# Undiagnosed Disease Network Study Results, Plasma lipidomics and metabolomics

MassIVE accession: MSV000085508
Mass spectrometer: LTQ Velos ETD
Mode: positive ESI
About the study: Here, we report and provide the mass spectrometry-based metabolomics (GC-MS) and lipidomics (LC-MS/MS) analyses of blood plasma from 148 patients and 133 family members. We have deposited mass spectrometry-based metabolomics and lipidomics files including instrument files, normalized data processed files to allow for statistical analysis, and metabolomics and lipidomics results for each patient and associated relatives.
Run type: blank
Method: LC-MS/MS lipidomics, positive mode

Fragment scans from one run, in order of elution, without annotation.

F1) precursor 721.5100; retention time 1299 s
peak_mz 105.1168 | h 36.4;
peak_mz 113.0603 | h 48.7;
peak_mz 123.0406 | h 84.6;
peak_mz 133.0877 | h 53.2;
peak_mz 140.1081 | h 42.1;
peak_mz 184.0741 | h 71.1;
peak_mz 269.2491 | h 53.1;
peak_mz 283.2615 | h 100.0;
peak_mz 293.1333 | h 45.1;
peak_mz 335.1346 | h 53.6;
peak_mz 406.6534 | h 44.0;
peak_mz 442.2399 | h 41.5;
peak_mz 464.3065 | h 78.7;
peak_mz 465.2556 | h 61.0;
peak_mz 479.2643 | h 49.3;
peak_mz 519.3658 | h 61.5;
peak_mz 557.5117 | h 43.8;
peak_mz 580.4827 | h 45.2;
peak_mz 694.5937 | h 60.4

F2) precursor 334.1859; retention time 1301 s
peak_mz 97.1101 | h 18.2;
peak_mz 99.1162 | h 13.1;
peak_mz 101.1337 | h 23.1;
peak_mz 109.1054 | h 12.1;
peak_mz 111.1244 | h 13.5;
peak_mz 113.1220 | h 10.1;
peak_mz 115.1067 | h 12.8;
peak_mz 123.1347 | h 11.3;
peak_mz 131.0592 | h 8.8;
peak_mz 143.0847 | h 4.9;
peak_mz 149.1252 | h 10.0;
peak_mz 157.1137 | h 11.1;
peak_mz 167.0144 | h 9.7;
peak_mz 169.1339 | h 20.2;
peak_mz 171.2079 | h 27.7;
peak_mz 187.0738 | h 11.8;
peak_mz 215.0559 | h 10.9;
peak_mz 243.2144 | h 12.6;
peak_mz 258.1879 | h 4.8;
peak_mz 275.8381 | h 5.0;
peak_mz 278.1560 | h 6.5;
peak_mz 288.1268 | h 5.1;
peak_mz 289.1334 | h 4.9;
peak_mz 299.1662 | h 21.7;
peak_mz 306.3432 | h 5.8;
peak_mz 317.2373 | h 100.0;
peak_mz 321.0289 | h 4.9;
peak_mz 325.3687 | h 4.7

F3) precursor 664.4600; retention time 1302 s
peak_mz 439.2031 | h 2.7;
peak_mz 440.2075 | h 4.0;
peak_mz 495.2664 | h 26.7;
peak_mz 496.2697 | h 66.2;
peak_mz 551.3294 | h 24.0;
peak_mz 552.3325 | h 100.0;
peak_mz 607.3918 | h 5.2;
peak_mz 608.3951 | h 55.7;
peak_mz 647.5470 | h 2.6;
peak_mz 664.4593 | h 10.3

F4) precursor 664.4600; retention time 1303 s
peak_mz 551.3189 | h 4.8;
peak_mz 552.3026 | h 19.3;
peak_mz 607.6201 | h 24.7;
peak_mz 608.4095 | h 100.0;
peak_mz 609.0723 | h 3.1;
peak_mz 646.4702 | h 2.3;
peak_mz 647.4549 | h 2.3

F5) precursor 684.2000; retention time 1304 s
peak_mz 147.0657 | h 4.3;
peak_mz 149.0451 | h 20.7;
peak_mz 167.0556 | h 2.4;
peak_mz 207.0324 | h 6.5;
peak_mz 221.0846 | h 46.1;
peak_mz 223.0638 | h 5.9;
peak_mz 225.0433 | h 25.1;
peak_mz 239.0951 | h 15.5;
peak_mz 266.9994 | h 4.5;
peak_mz 281.0513 | h 16.5;
peak_mz 283.2635 | h 2.0;
peak_mz 285.0099 | h 11.1;
peak_mz 295.1034 | h 8.0;
peak_mz 299.0620 | h 14.8;
peak_mz 341.0181 | h 91.8;
peak_mz 355.0704 | h 92.4;
peak_mz 359.0288 | h 76.8;
peak_mz 400.9851 | h 13.5;
peak_mz 415.0370 | h 4.7;
peak_mz 418.9957 | h 4.5;
peak_mz 429.0889 | h 100.0;
peak_mz 475.0035 | h 8.7;
peak_mz 489.0556 | h 5.8

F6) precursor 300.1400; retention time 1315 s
peak_mz 95.0839 | h 2.3;
peak_mz 101.0853 | h 2.5;
peak_mz 127.9997 | h 3.0;
peak_mz 166.1239 | h 3.9;
peak_mz 169.1926 | h 2.6;
peak_mz 170.1505 | h 3.7;
peak_mz 184.2052 | h 2.8;
peak_mz 199.0804 | h 31.4;
peak_mz 200.1573 | h 13.7;
peak_mz 202.2326 | h 2.6;
peak_mz 212.2496 | h 4.8;
peak_mz 223.0984 | h 6.1;
peak_mz 225.2501 | h 2.4;
peak_mz 236.1146 | h 3.7;
peak_mz 237.1500 | h 3.5;
peak_mz 240.2356 | h 15.3;
peak_mz 242.1018 | h 4.2;
peak_mz 243.0973 | h 2.6;
peak_mz 254.1878 | h 11.8;
peak_mz 256.0431 | h 3.0;
peak_mz 258.2902 | h 5.9;
peak_mz 259.2290 | h 2.3;
peak_mz 264.2083 | h 5.9;
peak_mz 265.2444 | h 5.5;
peak_mz 271.9009 | h 5.5;
peak_mz 281.1867 | h 11.3;
peak_mz 282.1873 | h 48.1;
peak_mz 283.1500 | h 100.0

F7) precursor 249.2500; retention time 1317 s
peak_mz 118.1074 | h 29.3;
peak_mz 132.1189 | h 100.0;
peak_mz 231.1412 | h 11.0

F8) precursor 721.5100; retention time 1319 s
peak_mz 283.2861 | h 28.1;
peak_mz 419.2773 | h 15.5;
peak_mz 451.3254 | h 13.1;
peak_mz 463.3883 | h 15.1;
peak_mz 464.3990 | h 17.9;
peak_mz 465.3640 | h 15.6;
peak_mz 479.3951 | h 21.1;
peak_mz 493.3434 | h 15.8;
peak_mz 507.3192 | h 13.3;
peak_mz 533.4454 | h 20.7;
peak_mz 547.5351 | h 13.4;
peak_mz 573.4791 | h 17.8;
peak_mz 574.4984 | h 13.9;
peak_mz 575.4937 | h 14.8;
peak_mz 588.5721 | h 16.8;
peak_mz 591.5110 | h 32.7;
peak_mz 633.4162 | h 13.8;
peak_mz 636.6929 | h 15.6;
peak_mz 647.1694 | h 17.2;
peak_mz 661.5566 | h 69.3;
peak_mz 663.5208 | h 20.3;
peak_mz 675.6094 | h 16.4;
peak_mz 685.2877 | h 40.4;
peak_mz 686.5128 | h 15.7;
peak_mz 694.6742 | h 71.6;
peak_mz 702.8896 | h 37.1;
peak_mz 703.5893 | h 100.0;
peak_mz 704.5635 | h 29.6

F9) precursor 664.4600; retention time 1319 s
peak_mz 440.2055 | h 3.6;
peak_mz 495.2660 | h 23.6;
peak_mz 496.2695 | h 58.1;
peak_mz 551.3289 | h 23.9;
peak_mz 552.3323 | h 100.0;
peak_mz 607.3916 | h 6.5;
peak_mz 608.3950 | h 60.3;
peak_mz 647.5455 | h 3.1;
peak_mz 664.4585 | h 12.6

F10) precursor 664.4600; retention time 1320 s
peak_mz 551.3624 | h 5.2;
peak_mz 552.3754 | h 18.5;
peak_mz 607.4963 | h 16.4;
peak_mz 608.4238 | h 100.0;
peak_mz 609.0504 | h 4.0;
peak_mz 646.5414 | h 3.4;
peak_mz 647.5350 | h 2.0

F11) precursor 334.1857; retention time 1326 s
peak_mz 97.1318 | h 29.0;
peak_mz 99.0341 | h 19.1;
peak_mz 113.1137 | h 23.4;
peak_mz 115.0877 | h 15.8;
peak_mz 124.9563 | h 6.9;
peak_mz 131.1104 | h 13.6;
peak_mz 137.1522 | h 6.5;
peak_mz 141.0558 | h 9.3;
peak_mz 149.1150 | h 13.6;
peak_mz 157.0411 | h 18.2;
peak_mz 164.1939 | h 6.4;
peak_mz 167.1781 | h 7.3;
peak_mz 169.1531 | h 26.0;
peak_mz 171.1444 | h 13.6;
peak_mz 183.1667 | h 6.7;
peak_mz 185.1920 | h 7.0;
peak_mz 201.1295 | h 6.3;
peak_mz 202.2527 | h 8.1;
peak_mz 213.1436 | h 6.0;
peak_mz 215.2447 | h 30.5;
peak_mz 225.2255 | h 9.6;
peak_mz 246.1445 | h 6.1;
peak_mz 257.1465 | h 16.1;
peak_mz 274.2365 | h 9.8;
peak_mz 275.1895 | h 7.2;
peak_mz 299.1899 | h 25.2;
peak_mz 316.3532 | h 71.4;
peak_mz 317.2129 | h 100.0

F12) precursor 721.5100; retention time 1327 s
peak_mz 283.2606 | h 20.2;
peak_mz 447.4473 | h 11.7;
peak_mz 463.2307 | h 17.3;
peak_mz 464.3370 | h 16.0;
peak_mz 465.3218 | h 29.9;
peak_mz 475.3186 | h 11.6;
peak_mz 477.2842 | h 19.0;
peak_mz 479.4088 | h 14.9;
peak_mz 489.3597 | h 10.0;
peak_mz 505.3539 | h 12.8;
peak_mz 507.2919 | h 10.6;
peak_mz 533.4315 | h 18.7;
peak_mz 549.5726 | h 12.2;
peak_mz 551.5342 | h 11.2;
peak_mz 574.5863 | h 30.6;
peak_mz 575.5788 | h 21.2;
peak_mz 591.4127 | h 29.8;
peak_mz 607.5627 | h 13.4;
peak_mz 621.4542 | h 10.5;
peak_mz 661.0150 | h 36.9;
peak_mz 661.6616 | h 49.2;
peak_mz 663.5774 | h 19.2;
peak_mz 677.5048 | h 15.3;
peak_mz 685.8021 | h 11.7;
peak_mz 694.5932 | h 46.1;
peak_mz 702.8842 | h 41.7;
peak_mz 703.6322 | h 100.0;
peak_mz 704.5917 | h 37.5

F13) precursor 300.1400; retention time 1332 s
peak_mz 195.1390 | h 2.4;
peak_mz 199.1176 | h 25.2;
peak_mz 200.1844 | h 16.2;
peak_mz 216.0561 | h 2.8;
peak_mz 223.1457 | h 2.2;
peak_mz 236.1662 | h 3.1;
peak_mz 239.2405 | h 3.3;
peak_mz 240.2769 | h 7.3;
peak_mz 241.1497 | h 4.7;
peak_mz 242.2285 | h 6.6;
peak_mz 243.2655 | h 2.7;
peak_mz 253.1906 | h 2.4;
peak_mz 258.2037 | h 3.5;
peak_mz 264.2480 | h 10.2;
peak_mz 265.2054 | h 6.2;
peak_mz 282.1151 | h 59.9;
peak_mz 283.1479 | h 100.0

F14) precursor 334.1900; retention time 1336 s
peak_mz 99.1050 | h 12.7;
peak_mz 101.0557 | h 23.4;
peak_mz 109.1237 | h 18.9;
peak_mz 111.1132 | h 13.7;
peak_mz 113.0799 | h 14.8;
peak_mz 115.1226 | h 16.7;
peak_mz 123.1267 | h 7.0;
peak_mz 125.0640 | h 12.4;
peak_mz 127.1322 | h 7.9;
peak_mz 131.1240 | h 10.5;
peak_mz 139.0428 | h 7.6;
peak_mz 141.1252 | h 12.7;
peak_mz 149.0648 | h 12.1;
peak_mz 157.1426 | h 10.6;
peak_mz 163.1638 | h 8.7;
peak_mz 167.1872 | h 15.1;
peak_mz 169.1413 | h 26.0;
peak_mz 171.1615 | h 13.0;
peak_mz 177.0768 | h 6.4;
peak_mz 202.2507 | h 7.3;
peak_mz 215.2533 | h 22.8;
peak_mz 220.2020 | h 6.0;
peak_mz 271.2412 | h 9.0;
peak_mz 274.2198 | h 8.3;
peak_mz 276.1544 | h 13.3;
peak_mz 299.0407 | h 30.5;
peak_mz 316.2430 | h 64.5;
peak_mz 317.1515 | h 100.0

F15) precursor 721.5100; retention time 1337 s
peak_mz 227.1472 | h 2.6;
peak_mz 283.2221 | h 4.9;
peak_mz 437.2977 | h 3.5;
peak_mz 463.3381 | h 4.5;
peak_mz 464.2765 | h 3.7;
peak_mz 465.3231 | h 11.1;
peak_mz 477.3458 | h 4.1;
peak_mz 483.3165 | h 4.5;
peak_mz 493.4238 | h 2.7;
peak_mz 521.4304 | h 2.4;
peak_mz 533.3458 | h 4.2;
peak_mz 551.5797 | h 7.5;
peak_mz 573.4333 | h 3.2;
peak_mz 574.4608 | h 6.3;
peak_mz 575.5580 | h 4.9;
peak_mz 589.4421 | h 3.3;
peak_mz 591.3669 | h 7.0;
peak_mz 607.3849 | h 2.9;
peak_mz 633.3500 | h 4.0;
peak_mz 636.2357 | h 2.7;
peak_mz 661.4757 | h 11.8;
peak_mz 663.3823 | h 4.7;
peak_mz 685.2648 | h 2.8;
peak_mz 694.6134 | h 15.5;
peak_mz 702.5894 | h 5.6;
peak_mz 703.5933 | h 24.1;
peak_mz 704.5728 | h 7.5;
peak_mz 721.5201 | h 100.0

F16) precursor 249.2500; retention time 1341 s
peak_mz 118.1173 | h 27.6;
peak_mz 132.1172 | h 100.0;
peak_mz 189.1871 | h 2.2;
peak_mz 203.2279 | h 2.0;
peak_mz 231.1850 | h 10.5

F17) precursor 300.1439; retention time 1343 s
peak_mz 123.0536 | h 2.7;
peak_mz 166.9846 | h 4.2;
peak_mz 170.1956 | h 3.8;
peak_mz 196.1319 | h 2.4;
peak_mz 199.0638 | h 27.1;
peak_mz 200.1286 | h 20.6;
peak_mz 203.1999 | h 2.6;
peak_mz 212.1159 | h 5.8;
peak_mz 225.1542 | h 4.2;
peak_mz 237.1246 | h 7.0;
peak_mz 239.1904 | h 3.1;
peak_mz 240.1032 | h 4.8;
peak_mz 241.0862 | h 6.3;
peak_mz 242.0634 | h 2.6;
peak_mz 243.1720 | h 5.3;
peak_mz 244.0385 | h 3.9;
peak_mz 247.2818 | h 2.5;
peak_mz 248.9615 | h 3.6;
peak_mz 254.2587 | h 5.1;
peak_mz 258.0537 | h 7.9;
peak_mz 259.1260 | h 2.6;
peak_mz 264.2508 | h 7.5;
peak_mz 265.2120 | h 4.9;
peak_mz 268.1758 | h 2.7;
peak_mz 272.2111 | h 3.8;
peak_mz 281.1776 | h 4.2;
peak_mz 282.1463 | h 64.5;
peak_mz 283.1355 | h 100.0

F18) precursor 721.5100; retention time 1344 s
peak_mz 239.2185 | h 15.1;
peak_mz 283.2733 | h 20.8;
peak_mz 313.2655 | h 17.8;
peak_mz 437.3398 | h 15.1;
peak_mz 463.2744 | h 13.1;
peak_mz 464.4084 | h 24.2;
peak_mz 465.3477 | h 76.7;
peak_mz 477.3870 | h 15.0;
peak_mz 479.3555 | h 17.8;
peak_mz 483.5517 | h 20.2;
peak_mz 533.3663 | h 22.6;
peak_mz 547.2556 | h 15.0;
peak_mz 551.5875 | h 31.3;
peak_mz 574.6193 | h 15.7;
peak_mz 575.4273 | h 13.5;
peak_mz 591.5042 | h 31.7;
peak_mz 600.3497 | h 12.9;
peak_mz 603.4118 | h 12.9;
peak_mz 633.4034 | h 15.1;
peak_mz 661.5289 | h 63.1;
peak_mz 662.7834 | h 13.3;
peak_mz 663.6121 | h 26.3;
peak_mz 677.5461 | h 16.3;
peak_mz 685.6701 | h 16.0;
peak_mz 694.6684 | h 88.6;
peak_mz 702.8327 | h 59.5;
peak_mz 703.6012 | h 100.0;
peak_mz 704.5694 | h 39.1

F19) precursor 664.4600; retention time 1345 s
peak_mz 395.2645 | h 2.0;
peak_mz 439.2030 | h 2.2;
peak_mz 440.2071 | h 3.2;
peak_mz 495.2659 | h 23.9;
peak_mz 496.2691 | h 58.2;
peak_mz 551.3287 | h 22.9;
peak_mz 552.3320 | h 100.0;
peak_mz 607.3907 | h 6.4;
peak_mz 608.3947 | h 61.5;
peak_mz 647.5457 | h 5.3;
peak_mz 664.4576 | h 13.4

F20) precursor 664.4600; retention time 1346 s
peak_mz 551.4160 | h 5.3;
peak_mz 552.4224 | h 18.6;
peak_mz 607.6968 | h 22.1;
peak_mz 608.4966 | h 100.0;
peak_mz 629.6215 | h 2.2;
peak_mz 646.6824 | h 3.2;
peak_mz 647.6166 | h 3.4

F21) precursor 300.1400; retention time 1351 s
peak_mz 95.0903 | h 2.7;
peak_mz 154.1367 | h 2.7;
peak_mz 169.1949 | h 4.0;
peak_mz 198.9935 | h 25.0;
peak_mz 200.1087 | h 16.8;
peak_mz 212.2106 | h 3.1;
peak_mz 216.0943 | h 2.6;
peak_mz 225.1843 | h 3.4;
peak_mz 226.2667 | h 3.1;
peak_mz 237.0622 | h 2.2;
peak_mz 241.0526 | h 2.6;
peak_mz 242.1046 | h 3.5;
peak_mz 244.1799 | h 2.4;
peak_mz 254.1431 | h 9.6;
peak_mz 255.1826 | h 2.6;
peak_mz 258.2333 | h 4.6;
peak_mz 259.0788 | h 3.6;
peak_mz 264.0797 | h 3.0;
peak_mz 265.1621 | h 6.8;
peak_mz 271.1222 | h 2.2;
peak_mz 272.2409 | h 2.6;
peak_mz 281.3040 | h 7.2;
peak_mz 282.1613 | h 46.8;
peak_mz 283.1244 | h 100.0

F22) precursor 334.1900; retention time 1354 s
peak_mz 97.0219 | h 29.2;
peak_mz 99.0886 | h 8.1;
peak_mz 101.0625 | h 26.3;
peak_mz 109.0838 | h 11.3;
peak_mz 113.1242 | h 17.2;
peak_mz 115.0457 | h 16.9;
peak_mz 120.9301 | h 5.8;
peak_mz 123.1357 | h 9.1;
peak_mz 131.0949 | h 5.9;
peak_mz 133.1668 | h 4.3;
peak_mz 141.1313 | h 4.5;
peak_mz 149.0862 | h 13.2;
peak_mz 151.1107 | h 4.2;
peak_mz 157.0747 | h 20.3;
peak_mz 167.1235 | h 7.6;
peak_mz 171.1141 | h 9.5;
peak_mz 187.1125 | h 9.4;
peak_mz 201.1215 | h 4.4;
peak_mz 203.2250 | h 7.1;
peak_mz 204.0700 | h 7.8;
peak_mz 215.1339 | h 28.5;
peak_mz 234.1234 | h 4.9;
peak_mz 257.1866 | h 11.4;
peak_mz 274.1969 | h 25.1;
peak_mz 298.2473 | h 14.3;
peak_mz 299.1403 | h 24.6;
peak_mz 316.2085 | h 67.1;
peak_mz 317.2029 | h 100.0

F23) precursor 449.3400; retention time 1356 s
peak_mz 99.1014 | h 6.9;
peak_mz 133.0939 | h 5.3;
peak_mz 141.1301 | h 22.0;
peak_mz 142.1529 | h 15.7;
peak_mz 239.2491 | h 8.6;
peak_mz 263.2852 | h 5.0;
peak_mz 289.2301 | h 6.7;
peak_mz 290.2123 | h 17.0;
peak_mz 291.2312 | h 19.5;
peak_mz 307.2187 | h 5.4;
peak_mz 308.1952 | h 5.4;
peak_mz 309.2293 | h 12.8;
peak_mz 335.1682 | h 21.3;
peak_mz 336.3199 | h 5.5;
peak_mz 347.2529 | h 5.2;
peak_mz 349.2303 | h 5.4;
peak_mz 361.2881 | h 11.6;
peak_mz 375.3151 | h 5.3;
peak_mz 389.2003 | h 27.1;
peak_mz 391.2860 | h 8.5;
peak_mz 403.3579 | h 12.7;
peak_mz 405.2526 | h 14.4;
peak_mz 407.3538 | h 6.2;
peak_mz 413.4597 | h 9.9;
peak_mz 414.2507 | h 7.6;
peak_mz 431.2395 | h 100.0;
peak_mz 432.2793 | h 20.3;
peak_mz 440.4965 | h 7.2

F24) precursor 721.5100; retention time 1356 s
peak_mz 95.0850 | h 66.7;
peak_mz 97.1009 | h 40.4;
peak_mz 109.1009 | h 82.5;
peak_mz 123.0414 | h 48.1;
peak_mz 123.1168 | h 45.6;
peak_mz 154.1598 | h 25.2;
peak_mz 171.1020 | h 66.2;
peak_mz 181.0825 | h 37.0;
peak_mz 184.0735 | h 45.9;
peak_mz 193.0797 | h 25.3;
peak_mz 227.1257 | h 29.6;
peak_mz 239.2359 | h 82.6;
peak_mz 255.2346 | h 33.1;
peak_mz 283.2642 | h 77.2;
peak_mz 284.2671 | h 50.3;
peak_mz 337.1634 | h 25.9;
peak_mz 451.4720 | h 26.0;
peak_mz 456.3659 | h 34.3;
peak_mz 464.3088 | h 46.4;
peak_mz 465.3587 | h 100.0;
peak_mz 465.5675 | h 26.0;
peak_mz 483.3717 | h 60.6;
peak_mz 507.9285 | h 27.5;
peak_mz 661.3817 | h 41.4;
peak_mz 661.4913 | h 38.2;
peak_mz 694.5975 | h 93.6

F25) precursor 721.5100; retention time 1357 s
peak_mz 437.3891 | h 11.5;
peak_mz 462.0237 | h 11.4;
peak_mz 463.3602 | h 14.2;
peak_mz 464.5172 | h 15.4;
peak_mz 465.5148 | h 38.3;
peak_mz 477.4520 | h 12.4;
peak_mz 479.4122 | h 15.0;
peak_mz 483.4545 | h 30.1;
peak_mz 533.5099 | h 29.1;
peak_mz 561.4905 | h 12.6;
peak_mz 573.4449 | h 11.2;
peak_mz 574.5880 | h 16.0;
peak_mz 575.4911 | h 21.5;
peak_mz 591.4219 | h 29.9;
peak_mz 607.5087 | h 11.9;
peak_mz 617.3926 | h 11.7;
peak_mz 633.4747 | h 16.9;
peak_mz 647.5239 | h 19.9;
peak_mz 649.4304 | h 12.3;
peak_mz 661.5789 | h 51.9;
peak_mz 663.5342 | h 21.0;
peak_mz 677.5996 | h 20.6;
peak_mz 684.9929 | h 13.3;
peak_mz 685.6657 | h 15.2;
peak_mz 694.7417 | h 68.6;
peak_mz 702.6975 | h 53.8;
peak_mz 703.6008 | h 100.0;
peak_mz 704.6675 | h 47.8

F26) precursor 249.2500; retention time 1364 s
peak_mz 118.1136 | h 24.6;
peak_mz 132.1523 | h 100.0;
peak_mz 207.1664 | h 2.3;
peak_mz 231.1526 | h 11.0

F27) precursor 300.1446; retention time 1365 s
peak_mz 123.1235 | h 3.8;
peak_mz 142.0014 | h 2.2;
peak_mz 143.0282 | h 3.6;
peak_mz 167.1573 | h 2.2;
peak_mz 170.1697 | h 2.3;
peak_mz 187.0529 | h 2.4;
peak_mz 193.1405 | h 2.1;
peak_mz 195.1183 | h 2.7;
peak_mz 199.1691 | h 40.6;
peak_mz 200.0495 | h 21.3;
peak_mz 223.1949 | h 2.7;
peak_mz 225.2194 | h 5.0;
peak_mz 227.0937 | h 3.3;
peak_mz 237.2082 | h 4.0;
peak_mz 239.2505 | h 3.4;
peak_mz 240.1646 | h 14.8;
peak_mz 241.2349 | h 2.5;
peak_mz 242.2546 | h 2.9;
peak_mz 243.2328 | h 3.9;
peak_mz 244.1965 | h 2.5;
peak_mz 254.2282 | h 12.7;
peak_mz 257.2530 | h 5.5;
peak_mz 258.3096 | h 8.9;
peak_mz 265.2804 | h 5.3;
peak_mz 272.2021 | h 4.0;
peak_mz 282.2213 | h 64.8;
peak_mz 283.1339 | h 100.0

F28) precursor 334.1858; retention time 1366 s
peak_mz 97.1172 | h 11.0;
peak_mz 99.1139 | h 14.7;
peak_mz 109.1474 | h 13.0;
peak_mz 113.1263 | h 11.7;
peak_mz 115.1115 | h 13.5;
peak_mz 123.0724 | h 14.4;
peak_mz 131.0504 | h 9.6;
peak_mz 141.1441 | h 10.7;
peak_mz 149.0721 | h 13.3;
peak_mz 155.1978 | h 7.0;
peak_mz 157.0999 | h 12.8;
peak_mz 167.0957 | h 14.2;
peak_mz 168.9086 | h 16.4;
peak_mz 199.0512 | h 5.5;
peak_mz 203.2122 | h 5.6;
peak_mz 215.1954 | h 23.0;
peak_mz 234.0926 | h 6.1;
peak_mz 257.2254 | h 9.5;
peak_mz 259.1837 | h 5.3;
peak_mz 267.2316 | h 6.6;
peak_mz 271.0989 | h 6.4;
peak_mz 274.2469 | h 16.2;
peak_mz 288.2549 | h 6.2;
peak_mz 290.1737 | h 6.4;
peak_mz 299.1714 | h 11.5;
peak_mz 315.1298 | h 8.3;
peak_mz 316.2624 | h 55.0;
peak_mz 317.2047 | h 100.0

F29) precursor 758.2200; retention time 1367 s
peak_mz 147.0657 | h 11.4;
peak_mz 149.0449 | h 49.3;
peak_mz 167.0553 | h 6.3;
peak_mz 184.0734 | h 9.5;
peak_mz 207.0325 | h 5.9;
peak_mz 221.0845 | h 46.4;
peak_mz 223.0642 | h 3.3;
peak_mz 225.0431 | h 24.4;
peak_mz 239.0950 | h 16.9;
peak_mz 266.9991 | h 2.9;
peak_mz 281.0512 | h 100.0;
peak_mz 285.0097 | h 6.7;
peak_mz 295.1031 | h 7.5;
peak_mz 299.0618 | h 81.3;
peak_mz 326.9661 | h 4.6;
peak_mz 341.0179 | h 60.4;
peak_mz 344.9765 | h 9.2;
peak_mz 355.0703 | h 63.6;
peak_mz 359.0287 | h 52.7;
peak_mz 400.9838 | h 3.8;
peak_mz 415.0370 | h 76.1;
peak_mz 429.0887 | h 45.4;
peak_mz 475.0031 | h 7.6;
peak_mz 503.1078 | h 17.4

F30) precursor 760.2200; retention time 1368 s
peak_mz 147.0658 | h 17.0;
peak_mz 149.0450 | h 72.6;
peak_mz 184.0735 | h 28.3;
peak_mz 221.0847 | h 57.7;
peak_mz 225.0433 | h 31.5;
peak_mz 239.0951 | h 23.5;
peak_mz 281.0513 | h 100.0;
peak_mz 282.0515 | h 38.3;
peak_mz 283.0487 | h 48.0;
peak_mz 299.0620 | h 77.9;
peak_mz 300.0625 | h 28.5;
peak_mz 301.0594 | h 39.1;
peak_mz 341.0183 | h 46.0;
peak_mz 342.0174 | h 25.1;
peak_mz 343.0160 | h 35.0;
peak_mz 355.0705 | h 47.9;
peak_mz 356.0710 | h 25.5;
peak_mz 357.0678 | h 38.9;
peak_mz 359.0286 | h 39.7;
peak_mz 360.0300 | h 22.7;
peak_mz 361.0266 | h 26.9;
peak_mz 415.0367 | h 39.3;
peak_mz 416.0375 | h 33.5;
peak_mz 417.0354 | h 62.0;
peak_mz 429.0886 | h 24.1;
peak_mz 430.0887 | h 20.6;
peak_mz 431.0881 | h 34.8;
peak_mz 505.1067 | h 18.5
